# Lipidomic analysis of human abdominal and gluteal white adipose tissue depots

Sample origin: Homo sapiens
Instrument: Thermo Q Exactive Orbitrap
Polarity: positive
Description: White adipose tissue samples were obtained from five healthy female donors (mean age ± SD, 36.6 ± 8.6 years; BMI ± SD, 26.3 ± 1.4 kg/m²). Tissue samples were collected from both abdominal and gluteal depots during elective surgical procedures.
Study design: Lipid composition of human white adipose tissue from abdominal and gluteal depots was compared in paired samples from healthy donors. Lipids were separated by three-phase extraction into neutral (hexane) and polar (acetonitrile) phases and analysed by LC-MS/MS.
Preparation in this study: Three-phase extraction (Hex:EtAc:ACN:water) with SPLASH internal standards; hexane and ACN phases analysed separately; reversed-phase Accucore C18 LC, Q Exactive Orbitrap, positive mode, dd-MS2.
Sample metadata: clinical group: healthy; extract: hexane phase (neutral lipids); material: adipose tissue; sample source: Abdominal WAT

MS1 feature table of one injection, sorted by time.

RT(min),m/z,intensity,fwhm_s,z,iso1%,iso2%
22.60,861.7766,5.4e5,13,-,-,-
22.64,906.0109,1.0e6,16,-,-,-
22.64,979.7850,8.5e5,18,-,-,-
22.64,283.1914,2.2e5,37,-,-,-
22.69,605.4718,5.2e5,21,-,-,-
22.73,865.7692,3.8e5,40,-,-,-
22.82,284.3321,2.8e5,76,-,-,-
22.86,862.7919,1.7e6,13,1,66,-
22.86,950.8744,7.2e5,16,-,-,-
22.91,970.8843,1.6e6,21,1,70,-
22.91,447.2790,4.9e5,11,-,-,-
22.91,614.4844,3.5e5,32,-,-,-
22.99,589.5563,9.0e5,24,1,51,-
22.99,978.7761,8.1e5,11,-,-,-
22.99,839.7499,7.4e5,11,-,-,-
22.99,452.3960,3.4e5,579,-,-,-
22.99,309.2280,2.3e5,585,-,-,-
23.04,845.8019,1.0e6,18,1,63,-
23.04,796.7755,9.9e5,11,-,-,-
23.04,608.5713,4.5e5,11,-,-,-
23.08,362.2263,4.2e5,110,-,-,-
23.08,1154.0157,4.0e5,26,-,-,-
23.08,263.2377,3.3e5,34,-,-,-
23.13,915.7180,6.7e5,10,1,68,-
23.13,1126.9957,6.5e5,32,1,83,-
23.13,993.7327,6.1e5,10,-,-,-
23.13,924.8560,4.9e5,13,-,-,-
23.13,891.7860,3.8e5,37,-,-,-
23.13,540.4494,3.1e5,21,-,-,-
23.13,611.5463,2.7e5,463,-,-,-
23.13,268.2124,2.5e5,39,-,-,-
23.17,895.7748,1.0e6,18,1,77,-
23.17,852.9383,9.7e5,16,-,-,-
23.17,939.7759,5.3e5,29,-,-,-
23.17,508.3860,4.9e5,231,-,-,-
23.17,619.5675,4.8e5,26,-,-,-
23.17,640.4648,4.5e5,42,-,-,-
23.17,991.7933,4.1e5,18,1,79,-
23.17,570.4589,4.0e5,582,-,-,-
23.21,874.8250,1.5e6,16,1,54,-
23.21,591.5720,1.2e6,24,1,38,-
23.21,1153.0125,5.0e5,29,-,-,-
23.21,942.7374,4.9e5,26,1,62,-
23.21,378.2496,4.8e5,188,-,-,-
23.21,1061.7231,4.1e5,18,-,-,-
23.21,813.7348,3.6e5,13,-,-,-
23.26,565.5213,9.5e5,13,-,-,-
23.26,949.8198,5.5e5,18,1,60,-
23.26,1031.8237,5.0e5,16,1,86,-
23.26,1101.9829,4.3e5,10,-,-,-
23.26,556.4433,3.0e5,580,-,-,-
23.26,420.3332,2.4e5,209,-,-,-
23.26,530.4065,1.9e5,58,-,-,-
23.30,593.5521,1.1e6,18,1,36,-
23.30,549.4888,6.1e5,26,-,-,-
23.30,496.4224,3.4e5,593,-,-,-
23.30,601.5215,3.3e5,55,-,-,-
23.30,909.7500,3.1e5,10,-,-,-
23.30,900.8413,2.3e5,13,-,-,-
23.30,810.7540,2.3e5,10,-,-,-
23.30,903.8609,2.2e5,34,-,-,-
23.30,558.5104,1.8e5,37,-,-,-
23.30,312.2539,1.6e5,34,-,-,-
23.34,892.9268,1.5e6,13,1,76,22
23.34,989.8524,1.4e6,18,1,77,28
23.34,822.7935,6.3e5,16,1,59,-
23.34,826.7781,3.6e5,58,-,-,-
23.34,354.2857,3.4e5,637,-,-,-
23.34,453.3265,2.4e5,21,-,-,-
23.34,740.6768,2.3e5,26,-,-,-
23.34,782.7238,1.5e5,16,-,-,-
23.39,869.7586,1.8e6,13,1,75,-
23.39,1010.9129,1.5e6,21,1,65,-
23.39,965.7778,1.4e6,13,1,67,-
23.39,893.7467,1.2e6,10,-,-,-
23.39,591.5365,1.2e6,13,1,36,-
23.39,893.9116,5.4e5,10,-,-,-
23.39,818.7256,4.1e5,375,-,-,-
23.39,1033.7649,3.7e5,13,-,-,-
23.39,955.7496,3.4e5,16,1,90,-
23.39,563.5057,3.2e5,21,-,-,-
23.39,982.7683,3.1e5,16,-,-,-
23.39,408.3697,2.5e5,569,-,-,-
23.39,460.3647,2.2e5,42,-,-,-
23.39,772.5428,2.0e5,37,-,-,-
23.39,314.1473,1.7e5,26,-,-,-
23.39,577.5563,1.6e5,21,-,-,-
23.43,848.8097,1.6e6,16,1,73,-
23.43,846.7571,1.4e6,333,-,-,-
23.43,430.9149,6.4e5,34,-,-,-
23.43,429.3740,6.2e5,63,1,35,-
23.43,888.8039,2.8e5,13,-,-,-
23.43,750.6252,2.4e5,34,-,-,-
23.43,660.6026,2.0e5,16,-,-,-
23.43,685.2042,1.6e5,16,-,-,-
23.48,565.5561,1.0e6,24,1,53,-
23.48,796.7406,9.2e5,381,-,-,-
23.48,855.7782,3.9e5,26,-,-,-
23.48,945.8260,3.0e5,11,-,-,-
23.48,659.5992,3.0e5,21,-,-,-
23.48,536.1674,1.8e5,16,-,-,-
23.48,420.3205,1.6e5,18,-,-,-
23.52,793.7648,1.4e6,13,1,43,-
23.52,313.2378,2.4e5,42,-,-,-
23.52,273.1854,2.0e5,13,-,-,-
23.52,798.7483,1.6e5,21,-,-,-
23.56,932.9929,1.2e6,18,1,64,24
23.56,631.5674,9.9e5,16,1,32,-
23.56,995.7831,8.7e5,21,-,-,-
23.56,1141.7896,5.9e5,18,1,64,-
23.56,625.2371,1.4e5,13,-,-,-
23.61,931.9522,3.4e5,13,-,-,-
23.61,819.7277,3.2e5,24,-,-,-
23.61,1064.7697,2.9e5,29,-,-,-
23.61,989.9352,2.4e5,18,-,-,-
23.61,527.4362,2.3e5,45,-,-,-
23.61,686.2036,1.9e5,32,-,-,-
23.61,754.6548,1.4e5,21,-,-,-
23.65,1155.0284,1.4e6,40,-,-,-
23.65,1073.7921,7.0e5,21,1,77,-
23.65,1022.7931,6.8e5,18,1,69,-
23.65,1004.9187,5.9e5,21,1,64,-
23.65,797.7439,4.9e5,50,-,-,-
23.65,934.0229,4.8e5,16,-,-,-
23.65,887.7468,4.7e5,13,-,-,-
23.65,1133.9681,3.6e5,34,1,77,-
23.65,1159.9828,3.4e5,58,1,83,-
23.65,767.6962,2.4e5,42,-,-,-
23.65,1036.9262,2.3e5,21,-,-,-
23.65,728.5181,2.1e5,194,-,-,-
23.65,331.0027,2.1e5,34,-,-,-
23.65,780.6712,1.8e5,21,-,-,-
23.69,893.7969,1.6e6,11,1,51,-
23.69,1129.0131,1.5e6,53,1,89,-
23.69,824.8084,1.4e6,13,1,66,20
23.69,847.7601,7.9e5,45,-,-,-
23.69,1181.0468,6.9e5,32,1,71,-
23.69,604.5400,6.8e5,18,-,-,-
23.69,997.7854,5.0e5,40,1,58,-
23.69,1107.9527,3.2e5,32,-,-,-
23.69,919.8134,2.8e5,11,-,-,-
23.69,357.1477,2.6e5,34,-,-,-
23.69,371.1635,2.4e5,21,-,-,-
23.69,352.8984,2.3e5,11,-,-,-
23.69,838.7503,1.4e5,21,-,-,-
23.74,998.9125,1.6e6,16,1,74,-
23.74,977.8525,1.0e6,13,1,57,-
23.74,966.8891,7.8e5,26,1,50,89
23.74,921.8262,5.2e5,13,1,41,-
23.74,1076.9782,4.7e5,21,1,78,-
23.74,834.7557,3.9e5,42,1,79,-
23.74,551.5408,3.1e5,11,-,-,-
23.78,1156.0320,1.1e6,42,-,-,-
23.78,1102.9970,1.1e6,42,1,72,-
23.78,545.4622,2.3e5,362,-,-,-
23.78,401.2180,1.9e5,32,-,-,-
23.78,330.2644,1.9e5,34,-,-,-
23.78,340.2936,1.7e5,32,-,-,-
23.78,285.2068,1.7e5,24,-,-,-
23.78,296.2308,1.6e5,42,-,-,-
23.83,906.9979,1.1e6,16,-,-,-
23.83,578.5243,8.5e5,21,-,-,-
23.83,930.7804,4.4e5,19,1,45,-
23.83,866.7764,3.1e5,21,-,-,-
23.83,710.5948,2.6e5,50,-,-,-
23.83,293.1969,2.0e5,551,-,-,-
23.83,712.6106,1.7e5,42,-,-,-
23.87,395.3646,1.0e6,650,-,-,-
23.87,394.3539,4.2e5,574,-,-,-
23.87,636.5580,2.8e5,550,-,-,-
23.87,399.2518,2.6e5,577,-,-,-
23.91,1047.7817,1.2e6,21,1,75,24
23.91,978.9082,9.2e5,19,1,75,32
23.91,1115.7699,6.9e5,24,1,61,-
23.91,1105.7381,2.7e5,19,1,94,-
23.91,350.3274,2.3e5,551,-,-,-
23.91,344.2287,1.6e5,27,-,-,-
23.96,996.7817,1.0e6,32,-,-,-
23.96,969.7654,1.0e6,24,1,74,-
23.96,867.7807,9.6e5,13,1,50,-
23.96,1183.7591,3.1e5,16,-,-,-
23.96,860.7727,3.1e5,243,-,-,-
23.96,888.7631,1.9e5,21,-,-,-
23.96,313.3664,1.7e5,53,-,-,-
23.96,312.3267,1.6e5,58,-,-,-
24.00,1160.9871,2.5e5,13,-,-,-
24.00,531.4096,1.8e5,48,-,-,-
24.00,1019.8261,1.5e5,11,-,-,-
24.05,824.8095,1.3e6,16,1,60,-
24.05,873.8287,7.3e5,13,1,81,-
24.05,273.2625,1.3e5,16,-,-,-
24.09,1143.0293,4.1e5,16,-,-,-
24.09,931.8916,2.0e5,11,-,-,-
24.09,370.2964,1.5e5,16,-,-,-
24.09,896.7725,1.4e5,13,-,-,-
24.09,342.3739,1.4e5,16,-,-,-
24.14,882.7688,7.6e5,11,-,-,-
24.14,1021.7653,6.6e5,16,1,60,-
24.14,551.5053,6.4e5,24,-,-,-
24.14,1089.7529,4.2e5,11,1,67,-
